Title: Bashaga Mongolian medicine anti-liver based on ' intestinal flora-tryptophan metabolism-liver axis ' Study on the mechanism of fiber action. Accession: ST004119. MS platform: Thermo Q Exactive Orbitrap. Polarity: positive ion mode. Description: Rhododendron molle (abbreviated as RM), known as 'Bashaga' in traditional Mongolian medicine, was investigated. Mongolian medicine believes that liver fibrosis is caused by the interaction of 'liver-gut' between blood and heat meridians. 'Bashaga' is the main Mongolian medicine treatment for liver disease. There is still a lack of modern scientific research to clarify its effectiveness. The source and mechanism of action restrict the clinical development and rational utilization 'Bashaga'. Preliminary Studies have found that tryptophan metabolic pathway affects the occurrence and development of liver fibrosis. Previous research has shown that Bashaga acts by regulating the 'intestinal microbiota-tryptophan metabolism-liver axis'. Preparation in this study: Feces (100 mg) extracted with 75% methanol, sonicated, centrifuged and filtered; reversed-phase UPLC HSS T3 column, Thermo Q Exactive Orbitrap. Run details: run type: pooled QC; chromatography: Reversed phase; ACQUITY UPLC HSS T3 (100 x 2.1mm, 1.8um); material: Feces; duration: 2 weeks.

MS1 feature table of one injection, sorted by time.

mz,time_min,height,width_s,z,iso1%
162.008,1.04,2.6e5,8,-,-
149.953,1.04,2.4e5,13,-,-
290.914,1.04,1.6e5,12,-,-
129.139,1.07,1.9e6,15,-,-
130.123,1.07,8.5e5,11,-,-
230.890,1.07,5.7e5,15,-,-
272.903,1.07,5.4e5,10,-,-
300.898,1.07,4.5e5,12,-,-
230.928,1.07,3.9e5,15,-,-
227.945,1.07,3.7e5,15,-,-
168.077,1.11,2.0e6,13,-,-
131.129,1.11,1.5e6,8,-,-
205.191,1.11,1.3e6,8,-,-
215.088,1.11,1.3e6,8,-,-
161.129,1.11,6.4e5,13,-,-
174.160,1.11,4.7e5,11,-,-
215.150,1.11,3.3e5,11,-,-
139.915,1.14,1.5e6,9,-,-
239.151,1.14,1.5e6,13,-,-
317.115,1.14,1.0e6,8,-,-
227.116,1.14,9.4e5,8,-,-
290.208,1.14,5.8e5,9,-,-
170.093,1.14,3.6e5,11,-,-
301.141,1.14,2.8e5,11,-,-
182.093,1.18,1.8e6,13,-,-
309.166,1.18,1.5e6,15,-,-
156.150,1.18,1.0e6,9,-,-
110.072,1.18,7.9e5,15,-,-
272.197,1.18,5.5e5,15,-,-
218.150,1.18,3.7e5,13,-,-
318.130,1.18,3.1e5,13,-,-
248.161,1.18,2.3e5,9,-,-
145.955,1.18,2.1e5,11,-,-
136.953,1.18,1.8e5,9,-,-
106.050,1.21,1.7e6,8,-,-
392.167,1.21,7.6e5,13,-,-
288.119,1.21,3.3e5,8,-,-
160.973,1.21,2.1e5,9,-,-
140.996,1.21,1.6e5,11,-,-
134.118,1.25,1.8e6,8,-,-
273.145,1.25,1.6e6,12,-,-
262.050,1.25,1.5e6,10,-,-
131.930,1.25,1.2e6,8,-,-
134.045,1.25,1.2e6,8,-,-
149.941,1.25,1.1e6,8,-,-
175.144,1.25,5.3e5,13,-,-
166.108,1.25,3.8e5,8,-,-
232.141,1.25,3.6e5,11,-,-
169.097,1.28,2.4e6,10,-,-
187.144,1.28,2.3e6,13,-,-
224.113,1.28,2.2e6,10,-,-
269.161,1.28,2.1e6,13,-,-
132.066,1.28,1.8e6,12,-,-
272.964,1.28,1.5e6,8,-,-
193.119,1.28,1.5e6,8,-,-
134.060,1.28,1.5e6,8,-,-
167.074,1.28,1.5e6,8,-,-
304.151,1.28,1.4e6,15,-,-
291.155,1.28,1.0e6,15,-,-
143.019,1.28,1.0e6,8,-,-
247.166,1.28,9.6e5,10,-,-
265.023,1.28,9.3e5,8,-,-
255.145,1.28,7.9e5,8,-,-
302.135,1.28,7.0e5,23,-,-
272.124,1.28,6.8e5,13,-,-
230.187,1.28,6.5e5,10,-,-
246.157,1.28,6.5e5,6,-,-
286.176,1.28,6.4e5,8,-,-
293.171,1.28,5.8e5,13,-,-
276.167,1.28,5.6e5,8,-,-
234.109,1.28,5.5e5,14,-,-
210.043,1.28,5.1e5,8,-,-
349.161,1.28,5.1e5,6,-,-
210.088,1.28,4.7e5,10,-,-
158.093,1.28,4.5e5,13,-,-
244.130,1.28,4.4e5,13,-,-
136.097,1.28,4.4e5,8,-,-
280.130,1.28,4.2e5,8,-,-
269.125,1.28,3.2e5,10,-,-
240.098,1.28,3.0e5,10,-,-
337.172,1.28,2.8e5,8,-,-
274.140,1.28,2.6e5,10,-,-
208.031,1.32,2.4e6,10,-,-
200.044,1.32,2.2e6,8,-,-
180.087,1.32,2.0e6,14,-,-
282.087,1.32,1.8e6,8,-,-
258.110,1.32,1.8e6,10,-,-
199.025,1.32,1.7e6,10,-,-
288.228,1.32,1.7e6,10,-,-
192.056,1.32,1.7e6,8,-,-
290.076,1.32,1.7e6,8,-,-
302.171,1.32,1.7e6,8,1,27
305.125,1.32,1.5e6,10,-,-
330.119,1.32,1.5e6,8,-,-
192.123,1.32,1.4e6,12,-,-
415.054,1.32,1.4e6,10,-,-
249.127,1.32,1.3e6,8,-,-
275.160,1.32,1.2e6,10,-,-
233.982,1.32,1.2e6,10,-,-
260.197,1.32,1.2e6,10,-,-
333.166,1.32,1.1e6,10,-,-
194.103,1.32,1.1e6,10,-,-
204.098,1.32,1.1e6,10,-,-
303.155,1.32,1.0e6,12,-,-
316.103,1.32,1.0e6,8,-,-
233.063,1.32,9.9e5,8,-,-
239.139,1.32,9.5e5,8,-,-
236.113,1.32,9.0e5,18,-,-
196.108,1.32,8.8e5,8,-,-
253.001,1.32,8.7e5,10,-,-
321.130,1.32,8.0e5,12,-,-
216.980,1.32,7.6e5,21,-,-
215.972,1.32,7.3e5,10,-,-
229.155,1.32,7.1e5,12,-,-
262.140,1.32,6.6e5,10,-,-
261.145,1.32,6.4e5,23,-,-
133.098,1.32,5.7e5,12,-,-
286.140,1.32,5.7e5,16,-,-
217.155,1.32,5.6e5,10,-,-
259.129,1.32,5.5e5,18,-,-
448.193,1.32,5.1e5,8,-,-
220.975,1.32,4.8e5,10,-,-
262.985,1.32,4.6e5,23,-,-
279.001,1.32,4.6e5,12,-,-
326.145,1.32,4.6e5,16,-,-
199.108,1.32,4.3e5,10,-,-
233.150,1.32,4.3e5,8,-,-
296.134,1.32,4.1e5,10,-,-
263.160,1.32,3.8e5,14,-,-
275.124,1.32,3.6e5,14,-,-
259.165,1.32,3.5e5,8,-,-
263.088,1.32,3.4e5,10,-,-
383.124,1.32,3.4e5,8,-,-
229.988,1.32,3.1e5,8,-,-
207.098,1.32,2.9e5,10,-,-
113.035,1.32,2.8e5,14,-,-
276.156,1.32,2.3e5,13,-,-
113.071,1.35,2.3e6,8,-,-
421.020,1.35,2.3e6,8,-,-
208.118,1.35,2.2e6,10,-,-
134.081,1.35,2.0e6,12,-,-
166.054,1.35,1.8e6,8,-,-
215.103,1.35,1.5e6,10,-,-
218.103,1.35,1.5e6,14,-,-
355.033,1.35,1.4e6,12,-,-
206.139,1.35,1.2e6,10,-,-
173.092,1.35,1.1e6,10,-,-
335.095,1.35,1.1e6,21,-,-
144.959,1.35,9.4e5,18,-,-
236.150,1.35,9.1e5,8,-,-
158.081,1.35,9.0e5,21,-,-
177.050,1.35,8.9e5,8,-,-
351.069,1.35,8.1e5,6,-,-
234.098,1.35,7.0e5,21,-,-
298.097,1.35,6.9e5,8,-,-
308.134,1.35,6.9e5,12,-,-
328.187,1.35,6.8e5,10,-,-
275.135,1.35,6.5e5,8,-,-
238.129,1.35,6.5e5,12,-,-
114.055,1.35,6.2e5,14,-,-
252.108,1.35,6.2e5,18,-,-
314.135,1.35,6.0e5,14,-,-
230.103,1.35,5.7e5,19,-,-
290.009,1.35,5.3e5,8,-,-
245.077,1.35,5.2e5,12,-,-
290.087,1.35,5.0e5,14,-,-
402.162,1.35,4.8e5,12,-,-
276.192,1.35,4.5e5,10,-,-
312.129,1.35,4.5e5,14,-,-
167.975,1.35,4.2e5,19,-,-
171.113,1.35,4.1e5,19,-,-
185.961,1.35,3.9e5,14,-,-
172.974,1.35,3.6e5,12,-,-
235.129,1.35,3.1e5,14,-,-
228.087,1.35,2.8e5,12,-,-
333.177,1.35,2.7e5,12,-,-
176.971,1.35,2.5e5,21,-,-
114.067,1.38,2.4e6,8,-,-
174.076,1.38,1.8e6,14,-,-
146.081,1.38,1.8e6,19,-,-
173.042,1.38,1.7e6,10,-,-
132.959,1.38,1.6e6,12,-,-
185.039,1.38,1.5e6,8,-,-
325.022,1.38,1.5e6,10,-,-
250.129,1.38,1.4e6,19,-,-
178.020,1.38,1.4e6,6,-,-
104.071,1.38,1.3e6,14,-,-
240.956,1.38,1.3e6,8,-,-
115.039,1.38,1.2e6,17,-,-
222.990,1.38,1.2e6,12,-,-
204.980,1.38,1.2e6,14,-,-
385.043,1.38,1.1e6,8,-,-
220.118,1.38,1.1e6,19,-,-
432.172,1.38,1.1e6,21,-,-
281.071,1.38,1.0e6,8,-,-
220.082,1.38,1.0e6,12,-,-
490.177,1.38,9.8e5,10,-,-
219.035,1.38,9.7e5,14,-,-
234.134,1.38,9.5e5,17,-,-
291.138,1.38,9.5e5,15,-,-
